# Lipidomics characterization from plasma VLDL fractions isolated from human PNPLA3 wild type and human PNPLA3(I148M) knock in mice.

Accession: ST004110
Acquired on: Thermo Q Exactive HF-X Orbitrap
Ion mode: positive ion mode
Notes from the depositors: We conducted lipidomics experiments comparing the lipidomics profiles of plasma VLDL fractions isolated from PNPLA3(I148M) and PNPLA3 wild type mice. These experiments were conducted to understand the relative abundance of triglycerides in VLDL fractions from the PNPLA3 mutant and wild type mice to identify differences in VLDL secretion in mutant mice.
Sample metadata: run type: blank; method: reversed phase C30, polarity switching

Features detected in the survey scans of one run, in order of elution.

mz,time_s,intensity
786.2025,47,1.8e5
235.9129,54,1.4e5
233.9147,56,1.3e5
786.2034,58,1.6e5
256.1753,61,4.7e5
344.2277,61,3.6e5
388.2540,61,2.7e5
834.6153,61,2.5e5
261.1305,61,2.3e5
201.0733,62,1.7e5
226.1648,63,2.8e5
226.9514,63,1.6e5
254.1602,63,1.5e5
209.1388,64,4.6e5
323.0945,64,3.0e5
231.1201,64,2.6e5
383.1158,64,2.2e5
201.1096,64,1.7e5
353.1051,65,2.3e5
293.0840,65,1.9e5
284.2065,65,1.8e5
302.1445,65,1.7e5
259.1515,65,1.7e5
245.1356,65,1.5e5
307.0996,65,1.5e5
272.1339,65,1.5e5
277.0896,65,1.4e5
210.1699,66,2.1e5
238.2011,66,1.4e5
257.1357,67,2.8e5
230.1750,67,2.4e5
268.2116,67,2.3e5
266.1961,67,1.4e5
309.2269,67,2.6e5
252.2167,67,1.5e5
229.1409,68,3.2e5
293.1956,68,1.5e5
326.2534,69,1.9e5
310.2221,69,1.7e5
262.1129,70,4.6e5
244.1906,70,4.3e5
322.1858,70,3.8e5
363.2851,70,2.1e5
331.2080,70,1.8e5
224.1855,71,4.9e5
214.1801,71,2.5e5
368.2640,71,1.3e5
235.1644,72,1.7e5
260.1490,72,1.4e5
286.2374,74,1.3e5
229.0681,81,2.2e5
235.1147,83,1.8e5
315.1223,84,2.9e5
288.2895,86,1.3e5
237.1302,87,1.6e5
243.0838,88,1.8e5
249.1304,90,3.1e5
242.2841,92,2.7e5
345.2454,92,1.6e5
251.1461,96,1.3e5
306.2634,97,2.3e5
241.1618,97,1.4e5
403.3892,98,4.8e5
263.1460,99,2.7e5
235.9129,99,1.7e5
786.2028,101,1.5e5
398.9939,102,4.0e5
233.9147,102,1.8e5
429.4049,103,4.7e5
400.9920,103,1.8e5
381.1094,103,1.3e5
382.9450,103,1.3e5
388.2115,107,5.3e5
456.8843,107,3.6e5
380.9468,107,2.7e5
431.2173,107,1.8e5
243.0302,107,1.6e5
441.9997,111,2.1e5
255.1771,111,1.9e5
277.1617,111,1.6e5
267.1778,114,1.7e5
455.4205,115,3.2e5
458.8825,122,3.7e5
290.0744,123,2.1e5
354.9403,123,1.6e5
475.4468,124,1.9e5
269.1928,126,1.3e5
291.2721,127,1.3e5
332.3308,127,1.6e5
786.2029,129,1.3e5
501.4625,132,1.7e5
308.2792,145,1.4e5
215.2199,148,3.0e5
381.3404,148,2.0e5
341.2661,151,3.0e5
445.4363,151,2.3e5
284.3307,171,2.6e5
786.2027,175,1.7e5
503.4776,176,1.9e5
356.3521,179,4.7e5
286.3102,180,2.5e5
242.2841,189,1.7e5
312.3258,192,2.4e5
786.2027,193,1.6e5
268.2997,202,2.7e5
415.4256,215,4.2e5
500.3949,215,1.8e5
456.3677,218,2.3e5
352.2843,219,1.5e5
412.3415,220,1.8e5
786.2029,221,1.5e5
786.2026,241,1.7e5
358.3677,249,4.8e5
312.3621,255,4.5e5
369.3836,255,1.5e5
554.1761,261,2.3e5
371.1011,264,1.9e5
314.3415,268,2.8e5
298.3103,276,1.7e5
786.2031,291,1.6e5
786.2026,300,1.6e5
275.2773,304,2.7e5
382.4405,327,3.6e5
786.2029,331,1.6e5
470.3507,343,1.3e5
628.1950,367,3.0e5
345.2457,367,2.5e5
294.2637,368,1.4e5
345.2457,376,4.7e5
294.2638,376,1.8e5
786.2029,377,1.8e5
786.2028,386,1.6e5
820.5997,395,2.0e5
298.3103,395,1.7e5
237.1343,395,1.4e5
659.5135,396,5.6e5
230.2478,396,3.9e5
557.4454,396,3.3e5
717.6127,396,2.9e5
302.3051,396,2.9e5
601.4717,396,2.9e5
848.6314,396,1.7e5
364.3054,396,1.5e5
398.3627,396,1.5e5
339.1775,396,1.4e5
716.5517,397,5.7e5
673.5292,397,3.2e5
384.3469,397,3.1e5
229.1658,397,1.6e5
429.2402,397,1.5e5
733.5505,399,2.0e5
301.1619,399,1.4e5
258.2790,399,1.3e5
227.2117,400,1.3e5
208.1695,401,1.5e5
732.5470,401,4.7e5
425.2871,401,2.5e5
407.3338,401,1.9e5
369.2975,401,1.8e5
777.5767,401,1.5e5
805.6082,401,1.4e5
717.5558,402,2.6e5
479.3485,402,1.7e5
214.1801,402,1.6e5
338.2173,402,1.5e5
430.3640,403,3.4e5
517.2564,403,1.3e5
279.1580,404,1.7e5
450.3789,405,1.3e5
219.1450,405,1.3e5
258.1560,406,1.4e5
878.6414,407,1.6e5
256.2270,407,1.3e5
453.3980,408,2.3e5
370.3315,408,1.3e5
790.5891,408,4.5e5
834.6156,408,2.8e5
761.6892,408,2.6e5
585.4769,409,4.3e5
761.5820,409,1.9e5
448.3376,409,1.5e5
629.5030,410,4.4e5
645.4980,410,3.1e5
393.2971,410,1.4e5
431.3841,411,3.7e5
283.0802,411,1.6e5
210.1698,411,1.6e5
308.2794,411,1.4e5
835.6186,412,1.7e5
572.4641,412,1.6e5
269.1607,412,1.5e5
267.1718,412,1.4e5
776.5730,413,3.2e5
339.3733,413,2.0e5
455.3773,414,1.7e5
540.4107,414,1.5e5
319.1725,414,1.4e5
213.1483,415,1.6e5
786.2022,415,1.6e5
701.5475,415,1.5e5
